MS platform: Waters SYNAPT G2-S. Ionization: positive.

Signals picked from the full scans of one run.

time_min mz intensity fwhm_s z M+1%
3.07 453.208 3.2e3 29 - -
3.15 843.623 2.3e5 14 2 51
3.15 843.372 2.1e5 14 2 92
3.15 675.100 1.4e5 14 - -
3.15 675.300 1.2e5 14 - -
3.15 843.122 1.1e5 14 - -
3.15 330.100 6.6e4 17 - -
3.15 191.071 6.6e4 14 - -
3.15 674.699 6.4e4 14 - -
3.15 332.097 2.0e4 17 - -
3.15 267.120 1.1e4 26 - -
3.15 163.076 7.4e3 21 - -
3.15 203.107 3.7e3 29 - -
3.21 177.055 4.9e4 17 - -
3.21 330.227 4.5e4 14 1 17
3.21 387.162 2.9e4 12 - -
3.21 291.131 2.1e4 14 - -
3.21 120.081 1.5e4 33 - -
3.21 463.156 1.2e4 17 - -
3.21 269.149 9.3e3 14 - -
3.21 225.110 9.0e3 34 - -
3.21 166.087 8.9e3 17 - -
3.21 311.146 8.0e3 38 - -
3.21 149.060 6.7e3 26 - -
3.21 293.136 5.0e3 17 - -
3.21 247.132 3.8e3 21 - -
3.21 367.136 2.8e3 24 - -
3.21 252.123 2.4e3 21 - -
3.29 698.105 4.6e4 13 - -
3.29 697.904 4.1e4 17 - -
3.29 698.305 3.7e4 17 - -
3.29 697.704 1.9e4 13 - -
3.29 698.705 1.4e4 13 - -
3.29 165.055 5.8e3 12 - -
3.29 287.146 5.5e3 24 - -
3.29 427.157 3.5e3 34 - -
3.35 385.146 2.7e4 17 1 14
3.35 345.151 1.6e4 21 - -
3.35 209.116 5.5e3 26 - -
3.35 333.130 3.0e3 26 - -
3.35 690.349 2.6e3 26 - -
3.35 277.141 2.4e3 24 - -
3.44 410.057 1.3e6 12 - -
3.44 330.100 3.3e5 12 1 16
3.44 287.058 4.1e4 21 - -
3.44 209.047 1.6e4 24 - -
3.44 289.055 1.2e4 24 - -
3.44 462.232 7.2e3 24 1 21
3.44 203.070 5.7e3 29 - -
3.44 429.185 5.6e3 21 - -
3.44 239.125 5.2e3 21 - -
3.44 253.142 4.3e3 42 - -
3.50 221.078 3.0e4 17 - -
3.50 135.081 9.3e3 24 - -
3.50 237.044 8.0e3 29 - -
3.50 235.169 6.0e3 21 - -
3.50 469.177 5.4e3 24 - -
3.50 447.197 3.8e3 29 - -
3.50 177.128 2.2e3 16 - -
3.56 346.095 1.4e5 24 1 16
3.56 225.110 1.3e4 16 - -
3.56 328.211 1.1e4 21 - -
3.56 129.067 3.0e3 29 - -
3.64 170.060 1.3e5 12 - -
3.64 205.086 1.3e4 17 - -
3.64 738.397 9.2e3 17 2 117
3.64 267.121 8.6e3 25 - -
3.64 115.055 5.9e3 17 - -
3.64 326.196 3.2e3 36 - -
3.70 421.146 7.4e4 17 1 19
3.70 130.066 5.0e4 24 - -
3.70 738.649 1.4e4 17 - -
3.70 159.117 1.4e4 17 - -
3.70 173.079 3.9e3 22 - -
3.78 233.117 8.7e3 17 - -
3.78 137.061 5.4e3 25 - -
3.78 383.130 4.7e3 25 - -
3.78 163.076 3.3e3 24 - -
3.84 103.055 2.4e4 13 - -
3.84 483.146 1.7e4 25 1 23
3.84 761.091 9.3e3 17 - -
3.84 425.143 6.8e3 21 - -
3.84 269.135 6.8e3 21 - -
3.84 481.130 6.7e3 12 - -
3.84 271.151 6.2e3 29 - -
3.84 263.089 3.9e3 13 - -
3.84 313.162 2.8e3 21 - -
3.84 199.181 2.5e3 54 - -
3.84 443.153 2.3e3 21 - -
3.92 360.110 3.6e4 25 - -
3.92 251.126 1.3e4 16 - -
3.92 249.110 7.3e3 16 - -
3.92 205.122 3.3e3 21 - -
3.92 407.133 2.7e3 21 - -
3.98 385.147 6.4e3 21 - -
3.98 169.087 3.1e3 21 - -
4.04 338.138 3.4e3 25 - -
4.12 330.100 2.6e6 17 - -
4.12 332.098 7.8e5 21 - -
4.12 287.058 8.9e4 25 - -
4.12 435.125 1.6e4 25 1 23
4.12 328.211 1.4e4 21 1 21
4.12 153.057 1.2e4 29 - -
4.12 265.104 1.1e4 25 1 20
4.12 395.133 1.0e4 17 - -
4.12 191.107 9.4e3 17 - -
4.12 235.094 8.0e3 17 - -
4.12 281.099 5.6e3 16 - -
4.12 133.065 4.9e3 12 - -
4.12 170.060 3.0e3 12 - -
4.12 182.057 2.5e3 24 - -
4.18 286.201 8.5e3 29 - -
4.26 721.824 1.5e4 12 - -
4.26 721.573 1.3e4 12 - -
4.26 391.133 1.1e4 22 - -
4.26 721.322 1.0e4 12 - -
4.26 172.976 2.5e3 37 - -
4.26 473.197 2.2e3 37 - -
4.32 369.152 3.4e5 13 1 15
4.32 271.165 3.0e5 17 - -
4.32 294.150 1.0e5 17 1 12
4.32 130.050 5.6e4 17 - -
4.32 254.139 3.7e4 17 - -
4.32 147.077 3.0e4 17 - -
4.32 129.066 2.7e4 17 - -
4.32 125.097 2.5e4 17 - -
4.32 311.148 1.9e4 21 1 16
4.32 315.129 1.3e4 25 - -
4.32 385.121 9.0e3 34 - -
4.32 203.110 7.0e3 16 - -
4.32 135.117 6.2e3 13 - -
4.32 107.086 5.5e3 25 - -
4.32 259.094 4.1e3 29 - -
4.32 247.132 3.4e3 13 - -
4.32 283.153 2.8e3 21 - -
4.32 219.101 2.7e3 53 - -
4.32 209.116 2.5e3 21 - -
4.41 221.076 7.0e4 16 - -
4.41 429.172 3.0e4 25 - -
4.41 734.697 8.7e3 16 3 120
4.41 551.526 4.3e3 16 - -
4.41 413.143 3.7e3 21 - -
4.47 163.076 7.5e3 17 - -
4.47 135.081 4.1e3 17 - -
4.47 203.070 3.4e3 20 - -
4.47 223.073 3.2e3 17 - -
4.47 387.162 2.3e3 21 - -
4.53 147.117 1.8e4 20 - -
4.53 193.121 1.5e4 24 - -
4.53 211.132 1.0e4 24 - -
4.53 175.112 9.8e3 20 - -
4.53 275.126 6.0e3 16 - -
4.53 157.102 4.9e3 16 - -
4.53 564.306 4.7e3 29 - -
4.53 301.161 4.6e3 25 - -
4.53 119.086 3.2e3 25 - -
4.53 445.142 2.5e3 25 - -
4.53 121.101 2.3e3 12 - -
4.61 303.132 9.1e3 16 - -
4.61 517.497 3.3e3 13 - -
4.61 646.621 3.2e3 20 - -
4.61 235.133 2.5e3 29 - -
4.67 330.227 7.8e5 17 - -
4.67 285.185 6.2e4 17 - -
4.67 293.136 1.9e4 17 - -
4.67 253.143 1.3e4 17 - -
4.67 308.184 1.2e4 29 - -
4.67 291.119 8.4e3 25 - -
4.67 273.110 4.9e3 25 - -
4.67 646.869 2.8e3 20 - -
4.75 409.182 4.7e3 20 - -
4.75 233.152 2.2e3 22 - -
4.75 545.283 2.2e3 24 - -
4.80 268.910 2.4e3 78 - -
4.80 121.065 2.1e3 29 - -
4.89 537.229 9.5e3 12 - -
4.89 165.091 6.2e3 25 - -
4.89 207.099 3.5e3 20 - -
4.89 193.050 2.1e3 29 - -
5.00 286.201 7.5e5 12 - -
5.00 267.120 1.5e5 15 1 11
5.00 209.117 1.2e4 15 - -
5.00 249.110 7.5e3 12 - -
5.00 487.260 6.7e3 12 - -
5.00 289.102 6.5e3 15 - -
5.00 298.049 5.7e3 20 - -
5.00 191.107 4.0e3 15 - -
5.00 149.097 3.6e3 15 - -
5.00 247.133 2.8e3 20 - -
5.00 131.086 2.5e3 15 - -
5.08 514.524 6.0e3 13 - -
5.14 330.227 2.9e5 13 - -
5.14 293.136 4.6e3 13 - -
5.22 195.912 4.0e3 81 - -
5.22 190.934 3.6e3 81 - -
5.22 137.988 3.6e3 165 - -
5.36 463.157 2.2e5 15 - -
5.36 151.076 5.0e4 20 - -
5.36 247.133 1.8e4 15 - -
5.36 265.143 1.3e4 20 - -
